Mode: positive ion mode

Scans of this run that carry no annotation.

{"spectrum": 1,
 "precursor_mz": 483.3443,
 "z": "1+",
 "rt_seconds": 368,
 "masses": [104.1071, 105.1108, 143.9165, 155.0090, 184.0736, 311.2576, 483.3451],
 "heights": [0.186, 0.034, 0.029, 0.027, 0.150, 0.232, 1.000]}

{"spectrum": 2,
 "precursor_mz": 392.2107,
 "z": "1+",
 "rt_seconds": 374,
 "masses": [57.0704, 71.0858, 149.0235, 150.0272, 160.8703, 167.0350, 170.9831, 199.0641, 213.0798, 227.0954, 231.0907, 241.1117, 245.1068, 269.1428, 307.1936, 308.1989, 325.2048, 326.2093, 327.1479, 333.1743, 343.2165, 351.1846, 352.1879, 369.1953, 370.1991, 378.8369, 387.2059, 392.2099],
 "heights": [0.040, 0.081, 0.406, 0.061, 0.011, 0.021, 0.011, 0.014, 0.015, 0.014, 0.015, 0.014, 0.016, 0.019, 0.199, 0.013, 0.553, 0.045, 0.019, 0.049, 0.080, 0.838, 0.074, 1.000, 0.104, 0.013, 0.023, 0.049]}

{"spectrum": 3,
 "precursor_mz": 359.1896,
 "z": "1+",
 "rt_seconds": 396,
 "masses": [50.0491, 72.9245, 105.0337, 115.0255, 163.0754, 212.7702, 246.8683, 286.0351, 341.1788, 342.1838, 359.1904],
 "heights": [0.048, 0.069, 0.411, 0.057, 1.000, 0.067, 0.072, 0.065, 0.672, 0.111, 0.379]}

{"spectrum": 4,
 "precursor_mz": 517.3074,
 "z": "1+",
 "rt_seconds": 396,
 "masses": [59.9868, 104.1072, 459.2481, 500.8953, 517.3051],
 "heights": [0.053, 0.353, 0.119, 0.099, 1.000]}

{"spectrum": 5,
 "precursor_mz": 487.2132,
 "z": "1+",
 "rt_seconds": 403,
 "masses": [80.9481, 85.1013, 90.9768, 154.9430, 168.9576, 172.9517, 186.9683, 204.9794, 210.9690, 215.9138, 220.9353, 224.9842, 228.9794, 242.9947, 288.9193, 300.9113, 314.2773, 315.2812, 318.1233, 319.1951, 337.2059, 401.1649, 455.1853, 473.1982, 474.2015, 487.2166],
 "heights": [0.047, 0.037, 0.195, 0.046, 0.263, 0.054, 1.000, 0.371, 0.054, 0.048, 0.078, 0.212, 0.070, 0.253, 0.048, 0.048, 0.104, 0.043, 0.050, 0.506, 0.631, 0.053, 0.182, 0.642, 0.069, 0.344]}

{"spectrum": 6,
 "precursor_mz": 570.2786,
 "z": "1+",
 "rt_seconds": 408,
 "masses": [120.9340, 124.9378, 142.9483, 214.0557, 222.2065, 234.9966, 465.2358, 466.2393, 483.2456, 484.2486, 539.1506, 570.2734],
 "heights": [0.021, 0.338, 0.095, 0.020, 0.024, 0.042, 1.000, 0.116, 0.596, 0.052, 0.029, 0.083]}

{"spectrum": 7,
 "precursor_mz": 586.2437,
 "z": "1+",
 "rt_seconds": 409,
 "masses": [50.0038, 75.1044, 106.1387, 153.9555, 154.8913, 176.9240, 194.9339, 232.9505, 250.9610, 340.4132, 465.2375, 499.2118, 586.2450],
 "heights": [0.039, 0.061, 0.051, 0.060, 0.061, 0.077, 0.086, 0.090, 0.364, 0.076, 0.082, 1.000, 0.233]}

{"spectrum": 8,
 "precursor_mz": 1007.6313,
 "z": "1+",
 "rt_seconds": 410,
 "masses": [57.0704, 62.0605, 67.0546, 69.0703, 71.0859, 81.0701, 83.0858, 85.1014, 88.0394, 95.0856, 97.1013, 98.9843, 106.0500, 109.1014, 123.1169, 142.0264, 155.0105, 173.0215, 198.0526, 216.0636, 267.2680, 310.3101, 341.3056, 342.3089, 421.2714, 461.2651, 464.3139, 465.2355, 465.3166, 482.3246, 483.3275, 490.3918, 526.2887],
 "heights": [0.043, 0.213, 0.010, 0.011, 0.047, 0.020, 0.016, 0.032, 0.047, 0.035, 0.020, 0.013, 0.031, 0.024, 0.013, 0.010, 0.077, 0.011, 0.014, 0.022, 0.013, 0.077, 1.000, 0.078, 0.064, 0.010, 0.168, 0.026, 0.013, 0.174, 0.015, 0.013, 0.025]}

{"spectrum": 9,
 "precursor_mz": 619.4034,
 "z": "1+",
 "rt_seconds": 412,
 "masses": [64.8968, 104.1074, 114.0254, 179.1560, 187.9288, 233.1553, 256.9370, 277.0895, 341.3059, 527.3522, 619.4044],
 "heights": [0.033, 0.029, 0.029, 0.027, 0.028, 0.029, 0.044, 0.545, 0.039, 0.224, 1.000]}

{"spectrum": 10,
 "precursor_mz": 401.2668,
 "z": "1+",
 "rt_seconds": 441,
 "masses": [62.9819, 90.9766, 129.9879, 146.1118, 184.0742, 250.2515, 264.2687, 401.2683],
 "heights": [0.026, 0.138, 0.193, 0.032, 0.059, 0.039, 0.052, 1.000]}

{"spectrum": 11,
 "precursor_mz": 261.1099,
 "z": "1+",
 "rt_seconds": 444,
 "masses": [72.9329, 90.9768, 220.9343, 261.1093],
 "heights": [0.041, 1.000, 0.047, 0.206]}

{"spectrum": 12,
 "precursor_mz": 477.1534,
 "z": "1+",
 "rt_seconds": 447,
 "masses": [90.9768, 126.9106, 341.1792, 347.1966, 361.2486, 409.1668, 410.1715],
 "heights": [0.653, 0.058, 0.229, 1.000, 0.058, 0.854, 0.102]}

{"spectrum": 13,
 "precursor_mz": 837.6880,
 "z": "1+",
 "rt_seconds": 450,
 "masses": [55.9953, 62.0512, 72.0933, 77.9368, 86.0965, 90.0014, 100.0575, 125.0001, 146.9821, 184.0737, 185.0774, 273.1856, 318.2439, 431.5192, 654.6170],
 "heights": [0.026, 0.026, 0.034, 0.028, 0.294, 0.032, 0.034, 0.034, 0.153, 1.000, 0.065, 0.039, 0.040, 0.035, 0.073]}

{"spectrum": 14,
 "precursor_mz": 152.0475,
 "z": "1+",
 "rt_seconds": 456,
 "masses": [58.0657, 59.0735, 78.9991, 87.0042, 88.0044, 89.0021, 97.0097, 98.0072, 100.0143, 106.0150, 109.0197, 111.0203, 112.0182, 113.9637, 115.9643, 116.9724, 117.9596, 128.0195, 131.9743, 133.9748, 138.9803, 152.0474],
 "heights": [0.023, 0.059, 0.082, 0.075, 1.000, 0.156, 0.693, 0.090, 0.222, 0.052, 0.036, 0.237, 0.034, 0.023, 0.227, 0.034, 0.028, 0.041, 0.023, 0.153, 0.089, 0.166]}

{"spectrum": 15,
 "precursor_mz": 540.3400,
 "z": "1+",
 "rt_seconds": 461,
 "masses": [59.9200, 62.9822, 64.8946, 64.9779, 90.9767, 124.9376, 130.8542, 154.0889, 167.9800, 178.0540, 200.9523, 229.9774, 332.2597, 355.3221, 479.2881, 480.2920, 540.3397],
 "heights": [0.015, 0.075, 0.014, 0.101, 0.019, 0.103, 0.017, 0.018, 0.634, 0.019, 0.108, 0.020, 0.018, 0.036, 1.000, 0.088, 0.471]}

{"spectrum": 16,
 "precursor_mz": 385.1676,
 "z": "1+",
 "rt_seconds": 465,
 "masses": [131.0004, 140.9847, 143.0003, 153.9924, 155.0004, 157.0161, 165.0215, 167.0002, 169.0161, 170.9953, 174.9904, 177.0213, 181.0163, 183.0321, 185.0108, 186.9904, 189.0059, 190.9994, 191.0369, 193.0163, 195.0316, 197.0108, 201.0055, 203.0208, 205.0147, 207.0318, 209.0111, 211.0267, 213.0059, 215.0200, 219.0321, 221.0118, 223.0269, 235.0269, 237.0426, 385.1690],
 "heights": [0.203, 0.458, 0.231, 0.107, 0.313, 0.225, 0.100, 0.333, 0.350, 0.220, 0.532, 0.194, 0.140, 0.216, 0.193, 0.270, 1.000, 0.186, 0.166, 0.146, 0.114, 0.106, 0.130, 0.105, 0.155, 0.115, 0.248, 0.295, 0.091, 0.231, 0.087, 0.105, 0.194, 0.091, 0.161, 0.213]}

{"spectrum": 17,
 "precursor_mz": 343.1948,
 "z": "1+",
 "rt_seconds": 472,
 "masses": [79.0927, 95.0862, 105.0336, 128.0778, 140.0688, 163.0763, 343.1912],
 "heights": [0.034, 0.037, 0.078, 0.032, 0.124, 0.076, 1.000]}

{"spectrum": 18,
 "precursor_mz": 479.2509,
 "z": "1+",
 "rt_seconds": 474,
 "masses": [62.9822, 90.9767, 92.8808, 124.9376, 136.9598, 141.8229, 143.1371, 156.9640, 198.7754, 343.2226, 437.5320, 447.2256, 479.2522],
 "heights": [0.287, 0.098, 0.050, 0.109, 0.044, 0.050, 0.043, 0.312, 0.046, 0.101, 0.045, 0.708, 1.000]}

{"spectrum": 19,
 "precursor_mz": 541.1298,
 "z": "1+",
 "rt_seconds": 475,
 "masses": [57.0704, 62.9818, 64.9779, 83.0853, 89.0599, 90.9768, 113.9989, 133.0860, 134.9687, 158.9644, 164.1879, 206.8078, 325.2120, 326.2149, 344.0057, 372.3816, 473.1434],
 "heights": [0.019, 0.011, 0.027, 0.016, 0.059, 1.000, 0.017, 0.020, 0.017, 0.069, 0.016, 0.017, 0.606, 0.072, 0.017, 0.016, 0.123]}

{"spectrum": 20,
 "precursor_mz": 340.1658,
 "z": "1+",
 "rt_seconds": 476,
 "masses": [132.9961, 142.9797, 144.9954, 155.0167, 156.9960, 159.0115, 169.0323, 171.0111, 172.9908, 173.0276, 176.9856, 179.0177, 183.0479, 184.8893, 185.0272, 187.0062, 187.0424, 191.0011, 192.0031, 192.9993, 195.0476, 197.0629, 201.0220, 203.0015, 205.0171, 213.0219, 219.7729, 227.0377, 228.0417, 231.0345, 241.0539, 255.0680, 299.1237, 337.1474, 338.1498, 340.1664],
 "heights": [0.082, 0.061, 0.080, 0.068, 0.079, 0.087, 0.088, 0.203, 0.187, 0.093, 0.440, 0.052, 0.044, 0.158, 0.096, 0.287, 0.046, 1.000, 0.215, 0.174, 0.069, 0.058, 0.182, 0.095, 0.350, 0.060, 0.043, 0.285, 0.057, 0.049, 0.196, 0.053, 0.055, 0.087, 0.043, 0.179]}

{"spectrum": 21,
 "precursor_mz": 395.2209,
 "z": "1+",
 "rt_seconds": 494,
 "masses": [90.9767, 116.9720, 116.9846, 131.0005, 143.0000, 145.0162, 157.0164, 158.9950, 159.0318, 167.0356, 170.9953, 173.0110, 174.9901, 177.0060, 181.0524, 184.0740, 184.8894, 185.0112, 187.0267, 189.0060, 191.0210, 195.0683, 196.9543, 199.0263, 203.0220, 209.0838, 213.0417, 243.0887, 264.2691, 313.1661, 331.1782, 332.1837, 349.1892, 354.1934, 367.1997, 372.2059],
 "heights": [0.058, 0.324, 0.169, 0.171, 0.151, 0.150, 0.047, 0.333, 0.037, 0.037, 0.171, 0.608, 0.581, 0.438, 0.196, 0.056, 0.049, 0.194, 0.257, 0.562, 0.200, 0.135, 0.036, 0.078, 0.248, 0.154, 0.054, 0.036, 0.050, 0.298, 1.000, 0.053, 0.611, 0.074, 0.216, 0.070]}

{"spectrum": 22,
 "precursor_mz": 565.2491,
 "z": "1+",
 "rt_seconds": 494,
 "masses": [56.0656, 57.0706, 62.0605, 62.9822, 64.9779, 69.0704, 81.0702, 83.0857, 84.1195, 86.0313, 95.0860, 111.1175, 124.9377, 156.9642, 360.8258, 423.3846, 424.3871, 465.2366, 497.2623, 498.2649],
 "heights": [0.026, 0.042, 0.032, 0.188, 0.038, 0.045, 0.036, 0.039, 0.036, 0.035, 0.037, 0.032, 0.049, 0.209, 0.033, 0.237, 0.072, 0.501, 1.000, 0.154]}

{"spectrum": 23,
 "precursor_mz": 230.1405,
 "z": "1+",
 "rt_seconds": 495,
 "masses": [74.8874, 90.9769, 92.1046, 120.9653, 121.9729, 136.9603, 148.0871, 165.9630, 184.8891, 189.1141, 230.1407],
 "heights": [0.029, 0.051, 0.038, 0.053, 0.215, 0.049, 0.273, 0.228, 0.600, 0.044, 1.000]}

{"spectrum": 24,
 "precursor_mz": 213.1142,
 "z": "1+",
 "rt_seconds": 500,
 "masses": [77.9125, 88.0759, 88.9519, 145.0432, 148.9436, 149.9405, 213.1138],
 "heights": [0.031, 0.226, 0.029, 0.046, 0.031, 0.055, 1.000]}

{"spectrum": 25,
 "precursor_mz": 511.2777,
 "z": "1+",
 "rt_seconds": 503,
 "masses": [51.0122, 62.9823, 90.9769, 95.0969, 124.9377, 163.0740, 170.9802, 201.9521, 258.1858, 295.2877, 341.3061, 372.2527, 442.1432, 465.2350, 511.2782],
 "heights": [0.044, 0.273, 0.306, 0.050, 0.206, 0.053, 0.442, 0.049, 0.126, 0.058, 0.070, 0.200, 0.056, 0.717, 1.000]}

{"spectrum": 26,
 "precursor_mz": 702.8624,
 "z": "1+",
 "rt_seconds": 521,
 "masses": [53.9446, 90.9769, 95.0376, 158.9644, 164.1098, 184.0739, 197.2203, 226.9524, 260.7707, 335.7976, 362.9282, 529.6603, 548.8316],
 "heights": [0.042, 0.529, 0.049, 0.465, 0.045, 0.097, 0.053, 1.000, 0.058, 0.052, 0.103, 0.057, 0.064]}

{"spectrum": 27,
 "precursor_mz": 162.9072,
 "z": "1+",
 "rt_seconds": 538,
 "masses": [84.0445, 87.9124, 100.1079, 104.1154, 105.0332, 124.1431],
 "heights": [1.000, 0.498, 0.885, 0.563, 0.540, 0.612]}

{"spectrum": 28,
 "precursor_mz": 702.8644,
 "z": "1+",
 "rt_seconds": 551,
 "masses": [62.0099, 90.9767, 158.9645, 226.9517, 362.9278, 589.6029],
 "heights": [0.042, 0.531, 0.614, 1.000, 0.212, 0.065]}

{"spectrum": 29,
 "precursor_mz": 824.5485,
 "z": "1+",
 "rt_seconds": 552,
 "masses": [56.9999, 58.0471, 59.9990, 86.0968, 88.1050, 116.8940, 146.9814, 184.0736, 210.1797, 216.9145, 609.2700, 756.5626, 757.5666],
 "heights": [0.058, 0.068, 0.059, 0.079, 0.066, 0.072, 0.064, 0.282, 0.069, 0.076, 0.086, 1.000, 0.111]}

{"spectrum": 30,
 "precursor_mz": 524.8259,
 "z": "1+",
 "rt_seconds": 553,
 "masses": [100.8852, 111.9785, 129.1516, 178.0787, 184.8892, 205.1277, 252.8766, 320.8626],
 "heights": [0.055, 0.058, 0.052, 0.063, 1.000, 0.061, 0.706, 0.420]}

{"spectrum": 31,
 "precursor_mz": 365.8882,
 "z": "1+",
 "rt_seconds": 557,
 "masses": [62.9822, 63.0663, 90.9768, 129.9877, 184.8893, 362.8093],
 "heights": [0.337, 0.040, 0.177, 1.000, 0.275, 0.045]}

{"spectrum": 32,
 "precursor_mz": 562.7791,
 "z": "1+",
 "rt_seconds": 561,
 "masses": [58.9757, 90.9769, 158.9645, 226.9513, 299.7267],
 "heights": [0.052, 1.000, 0.602, 0.208, 0.069]}
